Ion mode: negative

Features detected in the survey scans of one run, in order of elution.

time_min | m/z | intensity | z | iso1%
13.96 | 709.488 | 1.9e1 | - | -
13.96 | 710.480 | 1.4e1 | - | -
13.96 | 637.154 | 9.9e0 | - | -
13.96 | 145.926 | 8.9e0 | - | -
13.96 | 321.217 | 5.6e0 | - | -
13.98 | 853.423 | 4.1e0 | - | -
14.00 | 102.939 | 2.0e1 | - | -
14.00 | 137.010 | 2.4e1 | - | -
14.00 | 118.927 | 1.6e1 | - | -
14.01 | 134.895 | 1.9e1 | - | -
14.01 | 325.195 | 1.7e1 | - | -
14.01 | 466.336 | 6.1e0 | - | -
14.02 | 136.894 | 1.2e1 | - | -
14.02 | 201.855 | 8.1e0 | - | -
14.03 | 206.976 | 7.1e0 | - | -
14.03 | 824.511 | 7.1e0 | - | -
14.04 | 102.948 | 2.4e1 | - | -
14.05 | 176.861 | 1.3e1 | - | -
14.05 | 686.499 | 1.3e1 | - | -
14.05 | 353.212 | 8.1e0 | - | -
14.05 | 137.015 | 2.5e1 | - | -
14.06 | 171.876 | 6.1e0 | - | -
14.07 | 695.430 | 1.9e1 | - | -
14.07 | 146.933 | 1.5e1 | - | -
14.07 | 839.526 | 1.2e1 | - | -
14.07 | 183.017 | 6.1e0 | - | -
14.08 | 709.500 | 2.4e1 | - | -
14.08 | 174.871 | 2.2e1 | - | -
14.08 | 216.858 | 2.2e1 | - | -
14.08 | 1218.242 | 6.1e0 | - | -
14.09 | 272.790 | 1.5e1 | - | -
14.10 | 451.326 | 1.4e1 | - | -
14.11 | 137.012 | 2.8e1 | - | -
14.11 | 486.294 | 1.3e1 | - | -
14.11 | 299.264 | 8.1e0 | - | -
14.12 | 172.871 | 1.5e1 | - | -
14.13 | 765.452 | 5.7e0 | - | -
14.14 | 109.946 | 4.7e0 | - | -
14.16 | 999.814 | 5.1e0 | - | -
14.16 | 200.860 | 3.1e1 | - | -
14.16 | 134.899 | 3.1e1 | - | -
14.16 | 713.147 | 6.1e0 | - | -
14.17 | 101.931 | 2.0e1 | - | -
14.20 | 172.861 | 1.2e1 | - | -
14.22 | 114.938 | 2.4e1 | - | -
14.22 | 118.933 | 1.6e1 | - | -
14.22 | 174.868 | 2.8e1 | - | -
14.22 | 113.930 | 1.8e1 | - | -
14.23 | 137.015 | 2.1e1 | - | -
14.25 | 145.934 | 1.7e1 | - | -
14.25 | 686.506 | 1.4e1 | - | -
14.26 | 176.870 | 1.1e1 | - | -
14.27 | 824.453 | 8.7e0 | - | -
14.27 | 838.492 | 3.3e1 | - | -
14.27 | 451.343 | 2.6e1 | - | -
14.27 | 102.949 | 1.9e1 | - | -
14.27 | 137.011 | 1.9e1 | - | -
14.28 | 299.786 | 7.1e0 | - | -
14.31 | 114.937 | 3.2e1 | - | -
14.32 | 184.864 | 1.0e1 | - | -
14.32 | 486.286 | 1.6e1 | - | -
14.33 | 805.600 | 1.2e1 | - | -
14.33 | 811.458 | 8.1e0 | - | -
14.33 | 679.414 | 6.6e0 | - | -
14.34 | 833.460 | 1.2e1 | - | -
14.38 | 695.426 | 3.4e1 | - | -
14.38 | 683.483 | 3.4e1 | 1 | 39
14.38 | 837.483 | 5.2e1 | - | -
14.40 | 669.516 | 1.4e1 | - | -
14.41 | 102.938 | 3.1e1 | - | -
14.41 | 118.928 | 1.8e1 | - | -
14.41 | 136.894 | 1.2e1 | - | -
14.41 | 353.204 | 9.1e0 | - | -
14.42 | 709.481 | 3.6e1 | - | -
14.42 | 838.488 | 3.2e1 | - | -
14.42 | 457.796 | 1.1e1 | - | -
14.42 | 270.867 | 9.1e0 | - | -
14.42 | 190.859 | 9.1e0 | - | -
14.43 | 395.278 | 8.1e0 | - | -
14.43 | 837.492 | 6.0e1 | 1 | 63
14.43 | 127.936 | 1.5e1 | - | -
14.43 | 172.869 | 1.3e1 | - | -
14.44 | 485.285 | 3.4e1 | - | -
14.45 | 125.932 | 4.7e1 | - | -
14.45 | 833.481 | 8.2e0 | - | -
14.46 | 144.927 | 5.4e1 | - | -
14.47 | 189.856 | 1.2e1 | - | -
14.49 | 114.941 | 3.1e1 | - | -
14.49 | 214.868 | 1.0e1 | - | -
14.49 | 447.262 | 2.7e1 | - | -
14.51 | 325.185 | 2.0e1 | - | -
14.53 | 118.935 | 2.0e1 | - | -
14.53 | 184.868 | 1.4e1 | - | -
14.54 | 839.495 | 1.9e1 | - | -
14.54 | 833.527 | 1.3e1 | - | -
14.54 | 670.512 | 8.0e0 | - | -
14.54 | 299.785 | 1.1e1 | - | -
14.54 | 197.861 | 1.1e1 | - | -
14.57 | 216.853 | 2.4e1 | - | -
14.57 | 183.865 | 1.0e1 | - | -
